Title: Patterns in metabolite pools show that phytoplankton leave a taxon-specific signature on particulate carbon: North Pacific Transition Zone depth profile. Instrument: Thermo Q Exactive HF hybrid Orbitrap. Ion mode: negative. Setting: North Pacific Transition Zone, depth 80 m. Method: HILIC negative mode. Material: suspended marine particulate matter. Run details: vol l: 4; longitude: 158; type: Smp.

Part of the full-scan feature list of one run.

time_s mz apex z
649 355.985 5.7e5 -
649 246.983 5.3e5 -
649 250.977 5.2e5 -
649 464.987 4.9e5 -
650 462.991 7.5e5 -
650 354.987 5.7e5 -
651 195.976 3.2e6 -
651 193.979 2.5e6 -
651 197.973 1.5e6 -
652 356.984 6.4e5 -
653 328.485 6.4e5 -
655 142.972 3.8e6 -
655 140.975 3.8e6 -
655 89.969 2.2e6 -
656 144.969 1.2e6 -
656 125.945 8.7e5 -
656 499.657 4.3e5 1
657 128.891 4.1e7 1
657 132.885 1.9e7 1
657 144.869 1.0e6 -
657 146.866 9.7e5 -
657 108.919 5.4e5 -
657 70.945 1.6e7 -
659 72.942 1.3e7 -
659 87.972 3.3e6 -
659 123.948 8.6e5 -
659 329.484 8.1e5 -
659 106.922 5.6e5 -
660 330.482 7.0e5 -
662 74.939 2.9e6 -
664 248.980 5.9e5 -
667 110.925 7.1e6 1
667 114.919 1.3e6 1
667 188.880 5.0e5 1
667 206.846 4.5e5 -
667 186.882 4.5e5 1
668 134.864 1.6e6 -
668 168.916 7.2e5 -
668 170.913 5.8e5 1
669 96.969 6.2e7 1
669 132.867 2.1e6 -
669 136.862 6.3e5 -
669 78.918 1.4e6 -
669 124.007 9.2e5 -
672 92.959 3.6e6 -
672 94.956 1.5e6 -
672 90.970 6.4e5 -
672 152.947 6.0e5 1
673 98.973 4.8e5 -
674 60.983 5.2e5 -
676 150.950 1.0e6 -
678 80.916 1.8e6 -
678 102.988 4.3e5 -
679 60.983 5.1e5 -
680 123.901 1.2e6 -
680 93.960 4.7e5 -
684 107.035 6.3e5 -
685 60.983 5.7e5 -
685 132.056 4.9e5 -
686 94.980 1.2e6 -
688 61.987 1.8e6 -
689 114.935 7.5e5 -
689 246.058 4.7e5 -
692 60.983 6.1e5 -
693 61.017 8.9e5 -
693 60.967 8.4e5 -
694 166.054 1.4e6 -
694 123.901 1.4e6 -
696 106.040 1.6e6 -
697 248.974 1.2e7 -
698 353.150 2.0e6 -
698 94.980 1.3e6 -
698 391.123 5.2e5 -
698 389.127 1.5e6 -
699 123.901 1.4e6 -
705 60.967 9.1e5 -
707 94.980 1.4e6 -
707 60.983 6.1e5 -
708 346.873 7.3e5 -
715 60.983 6.8e5 -
715 96.959 5.3e5 -
715 107.035 4.8e5 -
716 60.870 5.2e5 -
717 60.967 1.2e6 -
717 61.017 7.6e5 -
721 90.970 7.6e5 -
722 106.040 2.7e6 -
722 107.035 8.7e5 -
722 83.024 7.2e5 -
722 60.983 6.3e5 -
722 109.040 6.3e5 -
722 145.051 4.5e5 -
724 60.870 4.7e5 -
728 61.115 5.9e5 -
734 351.042 1.1e6 1
735 80.916 1.2e6 -
735 165.019 9.8e5 1
736 132.867 9.0e5 -
737 60.983 7.6e5 -
738 110.925 1.1e6 -
739 61.017 6.4e5 -
741 61.115 5.8e5 -
746 146.045 1.4e6 -
748 353.150 2.0e6 -
749 115.003 6.3e5 -
750 389.127 7.7e5 -
753 60.983 8.6e5 -
755 60.870 5.4e5 -
764 60.983 6.1e5 -
764 106.040 2.0e6 -
764 109.040 5.2e5 -
767 132.056 4.7e5 -
769 60.967 8.0e5 -
770 61.017 5.9e5 -
773 60.869 4.9e5 -
777 60.967 8.8e5 -
778 61.115 6.3e5 -
779 132.867 1.0e6 -
780 125.899 6.8e5 -
781 60.983 8.1e5 -
786 60.982 4.6e5 -
789 123.901 1.7e6 -
790 348.870 5.7e5 -
793 121.044 6.5e6 1
793 60.983 8.0e5 -
793 61.017 7.4e5 -
793 117.018 6.2e5 -
799 60.983 9.1e5 -
801 60.967 1.0e6 -
802 61.017 7.6e5 -
806 171.016 4.5e5 -
808 102.988 6.7e5 -
810 132.056 4.8e5 -
818 106.040 2.8e6 1
818 92.959 2.2e6 -
818 107.035 9.5e5 -
818 145.051 4.9e5 -
820 60.870 6.3e5 -
821 60.983 9.2e5 -
821 132.056 6.5e5 -
821 83.024 5.7e5 -
822 92.959 1.8e6 -
825 116.934 4.4e5 -
829 60.983 8.7e5 -
829 109.040 6.5e5 -
830 106.040 2.8e6 -
830 132.056 6.9e5 -
830 165.019 6.0e5 -
831 60.967 9.4e5 -
833 61.017 8.6e5 -
833 107.035 7.9e5 -
833 134.981 7.9e5 -
833 190.975 6.5e5 -
835 60.983 6.8e5 -
836 75.993 1.2e6 -
837 92.959 1.8e6 -
837 123.901 1.5e6 -
839 133.984 7.6e5 -
841 90.970 1.2e6 -
842 61.001 9.9e5 -
843 92.959 1.6e6 -
843 123.901 1.5e6 -
847 60.983 8.6e5 -
848 106.040 2.3e6 -
848 109.040 7.8e5 -
848 107.035 5.9e5 -
848 83.024 5.3e5 -
848 148.961 4.7e5 -
850 102.988 7.0e5 -
852 60.983 8.4e5 -
857 123.901 1.5e6 -
858 74.993 8.7e6 -
858 132.983 2.9e6 -
858 107.035 7.9e5 -
859 90.970 1.2e6 -
860 123.901 1.4e6 -
860 76.990 1.3e6 -
860 61.001 9.2e5 -
868 62.996 6.5e6 -
869 60.008 2.5e6 -
869 60.983 1.0e6 -
869 156.903 5.9e5 -
869 61.017 5.9e5 -
870 114.935 1.0e6 -
872 195.927 4.5e6 -
872 81.952 6.1e5 -
873 97.958 1.5e7 -
873 414.828 1.9e6 -
873 140.977 1.3e6 -
873 407.890 1.0e6 -
873 620.851 9.5e5 -
873 95.951 9.0e5 -
873 95.983 8.1e5 -
873 757.815 7.1e5 -
873 232.875 5.3e5 -
874 96.959 1.9e9 1
874 196.923 2.5e7 -
874 79.956 7.4e6 -
874 330.843 2.3e6 -
874 390.863 1.5e6 -
874 294.891 1.2e6 -
874 527.827 6.3e5 -
875 194.927 2.8e8 -
875 314.865 4.1e7 1
875 196.931 5.1e6 -
875 532.770 1.9e6 -
875 642.821 1.1e6 -
875 534.767 1.0e6 -
875 625.794 1.0e6 -
875 198.927 4.5e5 -
876 96.977 2.5e6 -
876 100.959 7.8e5 -
876 116.934 5.8e5 -
876 176.916 3.4e6 -
876 107.944 1.4e6 -
876 84.008 8.1e5 -
876 644.818 5.3e5 -
876 512.797 4.4e5 -
877 96.714 2.0e6 -
877 505.857 1.5e6 -
877 97.010 1.3e6 -
877 627.791 7.1e5 -
877 735.846 6.3e5 -
877 198.919 6.2e5 -
877 227.522 5.1e5 -
877 60.870 5.1e5 -
878 292.896 7.4e6 -
878 412.832 5.3e6 1
878 96.909 3.0e6 -
878 97.009 2.2e6 -
878 97.205 1.9e6 -
878 60.967 1.3e6 -
878 318.858 9.9e5 -
878 61.017 8.7e5 -
878 195.932 8.2e5 -
879 111.946 7.6e5 -
879 254.871 6.5e5 -
879 227.526 6.0e5 -
879 533.770 4.9e5 -
880 176.997 1.1e6 -
880 317.861 9.0e5 -
880 97.965 5.4e5 -
880 103.039 5.1e5 -
882 428.810 4.3e5 -
884 510.800 1.2e6 -
886 96.870 7.4e5 -
886 97.047 5.8e5 -
887 60.870 7.1e5 -
888 96.888 7.1e5 -
889 96.941 1.8e6 -
891 96.714 1.5e6 -
892 98.966 7.7e6 -
893 216.909 1.4e6 -
893 96.714 1.1e6 -
895 252.874 1.1e6 -
898 123.901 1.8e6 -
899 227.527 4.6e5 -
900 176.997 6.0e5 -
901 106.040 2.7e6 -
901 83.024 8.2e5 -
901 109.040 8.0e5 -
902 60.983 1.1e6 -
902 434.802 1.1e6 -
903 61.002 6.2e5 -
903 96.714 1.0e6 -
903 60.870 6.9e5 -
903 262.903 5.9e5 -
904 132.056 5.7e5 -
905 60.967 1.1e6 -
907 216.897 7.9e6 1
907 436.799 5.2e5 -
908 106.040 3.9e6 -
908 107.035 1.2e6 -
908 336.835 7.6e5 1
908 145.051 6.5e5 -
908 91.029 5.1e5 -
909 60.983 1.0e6 -
913 60.992 6.5e8 -
913 218.894 1.5e6 -
913 137.940 1.3e6 -
913 152.917 7.9e5 -
913 164.934 6.8e5 -
915 138.937 1.5e6 -
917 103.998 7.6e5 -
917 156.903 6.4e5 -
919 154.906 1.4e6 -
920 96.977 4.4e5 -
921 60.983 9.5e5 -
922 136.939 1.1e7 -
922 60.870 6.0e5 -
922 118.941 4.7e5 -
922 256.877 6.1e5 -
928 60.967 1.4e6 -
928 61.017 9.7e5 -
932 61.002 5.6e5 -
932 346.873 5.3e5 -
932 80.916 4.5e5 -
934 60.967 1.2e6 -
939 61.001 8.0e5 -
939 145.051 4.9e5 -
947 92.959 9.9e5 -
950 61.001 7.0e5 -
951 60.983 9.0e5 -
951 60.870 7.7e5 -
951 132.056 4.9e5 -
951 106.040 2.6e6 -
951 107.035 1.1e6 -
951 91.029 4.8e5 -
952 61.017 9.8e5 -
953 90.970 1.2e6 -
955 60.967 1.3e6 -
955 138.937 6.1e5 -
956 61.018 5.5e5 -
957 60.982 5.9e5 -
960 98.955 2.2e6 -
963 60.983 1.1e6 -
967 114.935 8.2e5 -
967 83.024 8.0e5 -
967 109.040 8.0e5 -
967 138.937 5.4e5 -
970 90.970 1.3e6 -
970 125.899 5.6e5 -
974 60.967 1.2e6 -
975 61.017 1.2e6 -
977 60.008 2.0e6 -
977 138.937 4.3e5 -
980 60.967 1.3e6 -
980 194.931 5.1e5 -
981 114.935 7.9e5 -
981 132.056 5.2e5 -
984 107.035 1.3e6 -
984 145.051 4.8e5 -
984 68.013 4.7e5 -
985 60.983 9.5e5 -
985 61.003 4.6e5 -
986 60.967 1.5e6 -
986 61.018 5.6e5 -
992 132.984 2.5e6 -
992 114.935 8.8e5 -
993 60.983 1.0e6 -
999 114.935 8.3e5 -
999 61.017 1.5e6 -
1000 60.983 9.8e5 -
1001 61.018 6.1e5 -
1003 98.966 4.2e6 -
1005 60.870 5.6e5 -
1008 60.983 9.3e5 -
1009 106.040 2.6e6 -
1009 107.035 1.0e6 -
1009 83.024 8.8e5 -
1011 61.018 7.1e5 -
1013 116.928 1.0e6 -
1013 114.935 8.0e5 -
1014 60.967 1.6e6 -
1015 102.988 8.0e5 -
1017 60.983 8.9e5 -
1017 61.002 5.1e5 -
1019 133.984 7.8e5 -
1021 98.966 3.1e6 -
1021 114.935 9.3e5 -
1021 107.035 7.3e5 -
1023 60.983 9.2e5 -
1023 61.018 4.6e5 -
1024 98.966 3.8e6 -
1024 60.967 1.4e6 -
1025 61.017 9.7e5 -
1026 136.939 2.2e6 -
1028 125.899 5.1e5 -
1030 123.901 1.4e6 -
1032 106.040 2.7e6 -
1032 107.035 1.1e6 -
1032 145.051 5.0e5 -
1035 98.966 3.1e6 -
1037 90.970 1.6e6 -
1037 61.017 9.8e5 -
1041 98.966 3.0e6 -
1042 60.983 1.2e6 -
1044 60.870 4.8e5 -
1047 61.018 4.8e5 -
1049 134.982 7.0e5 -
1050 166.054 7.7e5 -
1052 98.966 3.1e6 -
1052 123.901 1.3e6 -
1052 116.934 4.6e5 -
1056 60.983 1.2e6 -
1056 98.966 3.0e6 -
1057 60.967 1.2e6 -
1060 60.870 5.7e5 -
1061 61.017 1.1e6 -
1066 60.983 9.9e5 -
1067 116.928 2.9e6 -
1068 61.001 1.1e6 -
1071 132.056 7.0e5 -
1071 91.029 5.5e5 -
1071 145.051 5.4e5 -
1072 98.966 2.7e6 -
1072 60.967 1.3e6 -
1073 114.935 9.0e5 -
1073 61.017 5.8e5 -
1075 60.982 8.7e5 -
